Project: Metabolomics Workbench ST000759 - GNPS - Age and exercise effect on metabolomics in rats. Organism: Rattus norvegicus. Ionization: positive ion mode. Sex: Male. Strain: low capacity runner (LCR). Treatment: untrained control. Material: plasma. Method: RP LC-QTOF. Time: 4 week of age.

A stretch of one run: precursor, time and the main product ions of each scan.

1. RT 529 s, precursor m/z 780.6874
102.1279[0.10]; 146.9820[0.07]; 184.0726[0.29]; 221.0482[0.08]; 223.0440[0.08]; 426.3316[0.08]; 463.2865[0.07]; 474.3311[0.12]; 475.3360[0.19]; 575.5170[0.08]; 597.4879[0.52]; 721.4796[0.64]; 745.6219[1.00]; 763.6409[0.14]

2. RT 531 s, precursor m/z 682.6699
264.2699[0.02]; 282.2769[0.03]; 300.2892[0.03]; 318.3019[0.01]; 382.4054[0.01]; 383.3130[0.07]; 409.3315[0.06]; 577.5209[0.07]; 646.6544[0.05]; 664.6554[0.45]; 665.4592[0.04]; 682.6700[1.00]

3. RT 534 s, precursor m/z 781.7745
86.0970[0.03]; 132.1381[0.95]; 184.0745[0.06]; 475.3330[0.03]; 598.4918[0.07]; 682.6613[0.09]; 699.6387[0.09]; 722.4804[0.13]; 746.6268[0.20]; 746.6535[0.04]; 764.5764[0.04]; 764.6444[0.05]; 781.7749[1.00]

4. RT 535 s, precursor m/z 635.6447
88.1127[0.03]; 253.2713[0.03]; 264.2709[0.06]; 265.2711[0.13]; 266.2722[0.08]; 267.2831[0.05]; 269.3063[0.03]; 283.2827[0.06]; 292.2490[0.02]; 469.3848[0.02]; 548.4039[0.02]; 617.6146[0.09]; 617.6454[0.12]; 635.6448[1.00]

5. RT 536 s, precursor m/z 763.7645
88.1133[0.17]; 184.0731[0.45]; 185.0784[0.08]; 264.2705[0.09]; 616.1775[0.06]; 628.6332[0.02]; 646.6498[0.46]; 658.6501[0.18]; 664.6657[0.17]; 676.6610[0.04]; 761.1655[0.02]; 763.7675[1.00]

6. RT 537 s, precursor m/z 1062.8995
413.2620[0.10]; 413.2935[0.04]; 672.6229[1.00]; 1045.8442[0.10]; 1062.8936[0.80]

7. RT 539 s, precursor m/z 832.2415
207.0319[0.01]; 221.0835[0.06]; 266.9972[0.02]; 281.0510[0.11]; 295.1022[0.01]; 341.0179[0.04]; 355.0699[0.33]; 400.9834[0.01]; 415.0364[0.04]; 429.0879[0.06]; 503.1072[0.06]; 577.1234[0.03]; 815.2139[0.02]; 832.2386[1.00]

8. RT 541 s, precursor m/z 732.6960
88.1131[0.14]; 120.9962[0.03]; 133.0854[0.03]; 184.0723[0.11]; 193.0175[0.04]; 367.3380[0.03]; 369.3511[0.04]; 373.2775[0.05]; 445.2958[0.03]; 463.3074[0.05]; 547.3395[0.11]; 715.5015[0.03]; 715.5876[0.24]; 732.6992[1.00]

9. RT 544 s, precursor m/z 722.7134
59.0625[0.11]; 264.2663[0.01]; 369.3537[0.01]; 425.3643[0.01]; 449.3620[0.01]; 575.5032[0.01]; 581.5431[0.01]; 607.5588[0.01]; 646.6495[0.03]; 664.6620[0.01]; 704.6923[0.01]; 705.5012[0.01]; 722.7134[1.00]

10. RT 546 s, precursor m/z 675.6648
360.3525[0.25]; 640.6285[1.00]; 675.6646[0.15]

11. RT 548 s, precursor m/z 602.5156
88.1136[0.37]; 212.1198[0.08]; 212.1413[0.02]; 416.2715[0.04]; 416.2801[0.01]; 417.2666[0.06]; 441.3961[0.07]; 483.3776[0.03]; 567.2943[0.02]; 602.5128[1.00]

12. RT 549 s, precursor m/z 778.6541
88.1142[0.02]; 193.0182[0.02]; 209.0103[0.02]; 221.0489[0.11]; 461.2919[0.04]; 473.3300[0.19]; 491.3347[0.03]; 696.5991[0.11]; 713.5806[0.02]; 725.6136[0.07]; 743.6196[0.58]; 760.7150[0.04]; 761.6332[0.08]; 778.6611[1.00]

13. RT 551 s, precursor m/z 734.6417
88.1130[0.04]; 184.0735[0.09]; 303.2348[0.02]; 337.2471[0.01]; 367.3361[0.01]; 369.3517[0.27]; 609.2537[0.02]; 641.6358[0.02]; 671.5782[0.04]; 696.5848[0.02]; 699.6306[0.02]; 716.6392[0.03]; 717.6140[0.01]; 734.6453[1.00]

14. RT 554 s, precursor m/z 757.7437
83.0868[0.02]; 100.1128[0.31]; 337.2408[0.05]; 338.2473[0.04]; 696.5927[0.01]; 697.5856[0.17]; 757.7420[1.00]

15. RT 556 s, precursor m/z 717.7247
59.0635[1.00]; 60.0672[0.15]; 60.0847[0.16]; 88.1128[0.16]; 124.9951[0.08]; 184.0733[0.79]; 259.2062[0.17]; 349.2380[0.09]; 370.3455[0.15]; 403.2372[0.12]; 459.2979[0.18]; 610.2689[0.05]; 640.6230[0.05]; 640.6444[0.05]

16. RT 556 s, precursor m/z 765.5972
88.1133[0.25]; 102.1291[0.03]; 580.5388[0.07]; 660.6628[0.14]; 678.6756[0.09]; 680.6200[0.80]; 703.6066[0.03]; 765.5927[1.00]

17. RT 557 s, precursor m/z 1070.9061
413.2681[0.94]; 663.4502[0.09]; 680.5033[0.04]; 680.6197[1.00]; 1010.6510[0.03]

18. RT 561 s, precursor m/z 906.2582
147.0655[0.01]; 207.0319[0.01]; 221.0844[0.04]; 266.9992[0.01]; 281.0514[0.04]; 295.1037[0.01]; 341.0188[0.06]; 355.0702[0.14]; 400.9853[0.01]; 415.0372[0.01]; 429.0894[0.20]; 503.1086[0.02]; 889.2330[0.02]; 906.2596[1.00]

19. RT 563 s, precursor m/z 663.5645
102.1260[0.04]; 161.1367[0.04]; 259.2438[0.04]; 277.2116[0.09]; 295.2282[0.21]; 369.3520[0.55]; 495.2626[0.18]; 551.3265[0.15]; 562.4095[0.11]; 576.4241[0.13]; 607.3934[0.34]; 645.6202[0.08]; 646.6196[0.04]; 663.5681[1.00]

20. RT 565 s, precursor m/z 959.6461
88.1123[0.03]; 613.4774[0.06]; 614.4859[0.11]; 623.5037[0.12]; 624.5067[0.23]; 647.5036[0.42]; 648.5073[1.00]; 649.5197[0.03]; 650.5203[0.06]; 942.7239[0.35]

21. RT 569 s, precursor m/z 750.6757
88.1125[0.41]; 451.3911[0.02]; 521.4511[0.01]; 563.5079[0.02]; 715.5917[0.02]; 750.6755[1.00]

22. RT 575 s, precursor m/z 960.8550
88.1118[0.15]; 337.2769[0.10]; 339.2906[0.08]; 615.5043[0.14]; 623.5034[0.78]; 625.5197[0.87]; 639.4959[0.19]; 641.5139[0.07]; 647.5012[0.59]; 649.5214[1.00]; 651.5317[0.10]; 673.5245[0.16]; 943.7457[0.56]; 945.6920[0.11]

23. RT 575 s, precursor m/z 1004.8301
88.1117[0.06]; 671.4939[0.05]; 671.5179[0.05]; 685.5173[0.17]; 919.6753[0.25]; 919.7094[0.08]; 919.7468[0.04]; 921.6899[0.07]; 922.6855[0.30]; 922.7191[0.15]; 944.6754[0.04]; 946.6934[1.00]; 987.7272[0.08]; 1001.5323[0.05]

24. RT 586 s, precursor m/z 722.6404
88.1139[0.31]; 102.1291[0.02]; 184.0754[0.01]; 265.2789[0.01]; 354.2987[0.01]; 607.5767[0.03]; 704.7237[0.04]; 722.6454[1.00]

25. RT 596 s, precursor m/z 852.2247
546.7501[0.08]; 547.4712[0.05]; 547.4854[0.07]; 547.7479[0.08]; 547.7685[0.19]; 548.7746[0.26]; 549.4748[0.05]; 549.7750[0.18]; 599.4948[0.11]; 611.8838[0.16]; 612.8676[0.08]; 612.9010[0.16]; 613.8872[0.04]; 852.2275[1.00]

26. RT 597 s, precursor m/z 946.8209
339.2896[0.20]; 340.2934[0.19]; 599.5016[0.19]; 600.5063[0.10]; 601.5133[0.12]; 623.5018[0.33]; 624.5069[0.81]; 625.5123[1.00]; 626.5223[0.71]; 627.5255[0.72]; 646.4896[0.13]; 647.4952[0.19]; 649.5173[0.25]; 929.7523[0.73]

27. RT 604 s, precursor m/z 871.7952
549.4874[0.48]; 550.4921[0.98]; 572.4760[0.28]; 573.4889[0.26]; 574.4922[0.49]; 575.5026[0.56]; 576.5071[0.94]; 577.5181[0.24]; 578.5214[0.45]; 597.4884[0.45]; 598.4918[1.00]; 600.5067[0.19]; 626.5213[0.16]; 854.7321[1.00]

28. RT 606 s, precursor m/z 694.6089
407.2584[0.03]; 457.3636[0.04]; 579.5338[1.00]; 677.5733[0.03]; 677.5960[0.04]; 694.6108[0.38]

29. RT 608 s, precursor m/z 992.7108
88.1130[1.00]; 666.5284[0.04]; 989.6979[0.04]; 992.7119[0.76]

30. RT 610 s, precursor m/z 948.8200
313.2518[0.10]; 339.2885[0.11]; 599.5030[0.19]; 601.5175[0.98]; 603.5292[0.15]; 625.5151[0.18]; 626.5204[0.24]; 627.5273[0.34]; 628.5347[0.08]; 629.5395[0.11]; 649.5176[0.83]; 651.5331[0.81]; 913.7600[0.08]; 931.7729[1.00]

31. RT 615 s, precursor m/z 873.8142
261.2217[0.08]; 313.2745[0.06]; 552.5068[0.06]; 573.4884[0.25]; 574.4916[0.46]; 575.5038[0.54]; 576.5064[0.91]; 577.5194[0.42]; 578.5221[0.75]; 599.5037[0.53]; 600.5070[1.00]; 602.5217[0.10]; 838.7358[0.12]; 856.7461[0.69]

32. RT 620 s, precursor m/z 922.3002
88.1127[0.01]; 311.2362[0.01]; 575.4991[0.01]; 577.5184[0.16]; 601.5197[0.01]; 613.8845[0.01]; 615.9026[0.02]; 616.9037[0.02]; 617.9014[0.02]; 623.5027[0.03]; 633.8649[0.01]; 649.5174[0.04]; 905.7645[0.03]; 922.2982[1.00]

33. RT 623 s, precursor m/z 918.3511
612.8857[0.30]; 613.8904[1.00]; 614.8987[0.30]; 615.8951[0.04]; 918.3499[0.81]

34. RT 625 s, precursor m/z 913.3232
607.8505[0.03]; 608.8578[0.34]; 609.8638[0.38]; 610.8701[0.32]; 611.8766[0.22]; 612.8822[0.14]; 613.8887[0.05]; 913.3155[1.00]

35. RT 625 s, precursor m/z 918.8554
612.8830[0.09]; 613.8879[1.00]; 614.8930[0.18]; 918.8499[0.12]

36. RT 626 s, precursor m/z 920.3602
613.8887[0.17]; 614.8926[0.42]; 615.8955[0.49]; 616.8965[0.03]; 920.3477[1.00]

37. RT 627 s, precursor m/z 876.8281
575.5006[0.11]; 576.5051[0.13]; 577.5168[1.00]; 578.5204[0.15]; 579.5262[0.18]; 601.5159[0.04]; 602.5208[0.14]; 603.5319[0.72]; 605.5432[0.03]; 859.7642[0.09]

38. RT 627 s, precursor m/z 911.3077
599.5023[0.03]; 601.5181[0.04]; 603.5319[0.04]; 605.8422[0.03]; 606.8469[0.16]; 607.8510[0.19]; 608.8585[0.18]; 609.8655[0.15]; 610.8704[0.10]; 611.8738[0.08]; 612.8937[0.06]; 613.8790[0.02]; 627.5380[0.02]; 911.3079[1.00]

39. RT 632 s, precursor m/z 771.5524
273.2532[0.02]; 343.1937[0.49]; 369.3522[0.12]; 403.2173[0.02]; 771.5598[1.00]

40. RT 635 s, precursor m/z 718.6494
161.1339[0.01]; 165.1520[0.01]; 184.0758[0.01]; 229.1846[0.01]; 243.2071[0.01]; 259.2526[0.01]; 369.3546[0.10]; 370.3557[0.20]; 371.3582[0.12]; 396.3723[0.01]; 397.3792[0.04]; 398.3929[0.04]; 399.4010[0.01]; 718.6448[1.00]

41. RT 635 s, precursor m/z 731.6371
59.0640[0.14]; 184.0735[0.04]; 383.3753[0.03]; 384.3570[0.03]; 386.3699[0.08]; 731.6341[1.00]

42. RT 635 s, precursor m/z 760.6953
88.0768[0.08]; 88.1135[0.57]; 184.0734[0.88]; 186.0803[0.04]; 760.6863[1.00]

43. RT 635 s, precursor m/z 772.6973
83.0867[0.01]; 100.1135[0.20]; 147.1245[0.01]; 184.0779[0.01]; 259.2420[0.01]; 343.1946[0.14]; 344.1983[0.09]; 369.3532[0.04]; 370.3604[0.04]; 772.6906[1.00]

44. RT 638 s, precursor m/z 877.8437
575.5025[0.36]; 576.5063[0.65]; 577.5183[0.54]; 578.5211[0.94]; 579.5334[0.33]; 580.5369[0.59]; 603.5341[0.53]; 604.5374[1.00]; 606.5534[0.04]; 860.7761[0.08]

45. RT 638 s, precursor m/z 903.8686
575.5022[0.06]; 576.5070[0.11]; 577.5179[0.05]; 578.5222[0.09]; 601.5182[0.49]; 602.5213[0.78]; 603.5335[0.67]; 604.5359[1.00]; 605.5499[0.44]; 606.5521[0.71]; 629.5501[0.08]; 630.5540[0.20]; 868.7842[0.04]; 886.7932[0.28]

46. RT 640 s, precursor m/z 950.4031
612.8875[0.02]; 613.8928[0.26]; 614.8975[0.02]; 644.9431[0.04]; 645.9471[0.42]; 646.9520[0.04]; 950.4070[1.00]

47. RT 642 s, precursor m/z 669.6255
369.3524[0.23]; 370.3557[0.75]; 371.3589[1.00]; 372.3625[0.46]; 669.6288[0.56]

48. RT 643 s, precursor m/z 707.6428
59.0638[0.22]; 175.1501[0.01]; 370.3589[0.04]; 383.3596[0.08]; 384.3677[0.12]; 385.3748[0.20]; 386.3696[0.04]; 610.5220[0.04]; 707.6494[1.00]

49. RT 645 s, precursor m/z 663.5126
88.1151[0.09]; 102.1283[0.31]; 383.1374[0.04]; 439.2054[0.17]; 495.2314[0.06]; 495.2682[0.78]; 525.8757[0.09]; 551.3012[0.20]; 551.3261[0.54]; 562.3958[0.62]; 576.4165[1.00]; 607.3867[0.91]; 607.4244[0.08]

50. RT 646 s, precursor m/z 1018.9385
369.3510[0.54]; 370.3547[0.31]; 649.5351[0.07]; 671.5906[0.09]; 673.6135[0.25]; 699.6170[0.06]; 721.6404[0.06]; 884.7733[0.10]; 933.7847[1.00]; 936.8012[0.26]; 936.8340[0.10]; 959.7610[0.10]; 960.7927[0.15]; 1001.8710[0.11]

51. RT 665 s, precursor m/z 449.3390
59.0627[0.40]; 88.1125[0.04]; 102.1294[0.12]; 449.3391[1.00]

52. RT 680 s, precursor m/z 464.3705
74.0981[0.56]; 88.1117[0.13]; 102.1306[0.04]; 171.1369[0.02]; 341.0169[0.04]; 343.0186[0.03]; 381.2176[0.02]; 431.0851[0.05]; 447.1055[0.06]; 447.1375[0.03]; 464.3756[1.00]

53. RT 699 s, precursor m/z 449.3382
59.0630[0.45]; 88.1149[0.03]; 102.1290[0.03]; 364.1308[0.02]; 366.2109[0.02]; 367.1549[0.02]; 389.2791[0.02]; 449.3409[1.00]

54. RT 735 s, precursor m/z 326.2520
59.0515[0.04]; 88.1135[1.00]; 89.1150[0.05]; 102.1265[0.05]; 107.9674[0.06]; 239.1441[0.07]; 265.9569[0.14]; 265.9912[0.05]; 309.2264[0.21]

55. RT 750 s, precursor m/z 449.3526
59.0628[1.00]; 88.1117[0.04]; 102.1278[0.07]; 387.0865[0.04]

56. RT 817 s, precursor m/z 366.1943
88.1127[0.52]; 201.0464[0.10]; 279.0932[1.00]; 366.1991[0.31]

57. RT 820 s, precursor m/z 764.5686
88.1134[0.01]; 102.1279[0.10]; 184.0738[0.01]; 413.2701[0.01]; 579.5356[0.10]; 616.1726[0.01]; 617.1775[0.02]; 764.5739[1.00]

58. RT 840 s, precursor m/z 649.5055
88.1132[0.16]; 562.4016[1.00]

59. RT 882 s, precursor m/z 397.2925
88.1137[0.09]; 102.1278[0.07]; 155.0320[0.05]; 173.0404[0.07]; 258.9401[0.02]; 276.9485[0.05]; 285.1658[0.05]; 310.1775[0.03]; 336.9137[0.04]; 336.9725[0.08]; 337.1232[0.02]; 338.9605[0.03]; 339.1538[0.06]; 397.2946[1.00]

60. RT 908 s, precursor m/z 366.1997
88.1128[0.55]; 201.0462[0.12]; 279.0929[1.00]; 366.1989[0.33]

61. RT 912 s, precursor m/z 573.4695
59.0626[0.16]; 88.1122[0.02]; 102.1354[0.01]; 183.1747[0.01]; 355.2876[0.01]; 412.3441[0.03]; 413.2660[0.02]; 415.2733[0.03]; 453.1754[0.03]; 513.1814[0.03]; 513.2116[0.01]; 513.2329[0.03]; 538.4885[0.02]; 573.4651[1.00]

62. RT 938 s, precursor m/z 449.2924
59.0629[1.00]; 102.1287[0.03]; 449.2885[0.45]

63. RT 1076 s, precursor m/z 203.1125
82.9987[1.00]; 101.0093[0.74]; 111.0056[0.06]; 142.9376[0.04]; 143.0194[0.14]; 143.0548[0.94]; 151.0707[0.03]; 161.0647[0.05]; 203.1118[0.41]

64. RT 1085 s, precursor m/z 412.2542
83.0893[0.04]; 88.1136[0.10]; 100.1132[0.59]; 184.9463[0.03]; 282.9732[0.02]; 291.9142[0.03]; 291.9323[0.02]; 291.9652[0.08]; 325.1893[0.12]; 325.2903[0.06]; 332.0326[0.03]; 351.9794[0.08]; 395.2686[0.10]; 412.2496[1.00]

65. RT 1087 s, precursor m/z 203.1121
82.9988[1.00]; 101.0093[0.70]; 102.0926[0.03]; 102.1273[0.04]; 143.0190[0.18]; 143.0560[0.90]; 161.0613[0.05]; 161.0832[0.04]; 203.1120[0.40]

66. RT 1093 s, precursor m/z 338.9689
98.9753[0.30]; 158.9958[0.39]; 159.0322[0.19]; 174.9394[0.09]; 180.9782[0.08]; 216.9862[0.07]; 218.9256[0.08]; 219.0174[0.16]; 219.0534[0.19]; 219.0893[0.11]; 256.9642[0.70]; 278.9887[0.04]; 279.0740[0.08]; 338.9678[1.00]

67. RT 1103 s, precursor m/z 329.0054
80.9749[0.03]; 88.1127[0.05]; 98.9841[0.89]; 174.9911[0.38]; 176.9885[0.18]; 208.9729[0.03]; 240.9913[0.04]; 251.0010[0.22]; 252.9959[0.44]; 268.9598[0.04]; 269.1070[0.03]; 270.1493[0.06]; 312.1651[0.04]; 329.0037[1.00]

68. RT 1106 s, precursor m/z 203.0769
82.9989[1.00]; 101.0091[0.83]; 102.0930[0.04]; 111.0048[0.04]; 119.0182[0.04]; 143.0199[0.11]; 143.0551[1.00]; 161.0658[0.08]; 203.0769[0.08]

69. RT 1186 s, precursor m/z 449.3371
59.0627[0.36]; 88.1131[0.05]; 194.9624[0.03]; 222.9405[0.06]; 238.9532[0.12]; 282.9432[0.11]; 284.9982[0.04]; 328.9800[0.03]; 344.9268[0.02]; 344.9505[0.06]; 344.9937[0.04]; 366.2189[0.05]; 389.0277[0.03]; 449.3429[1.00]
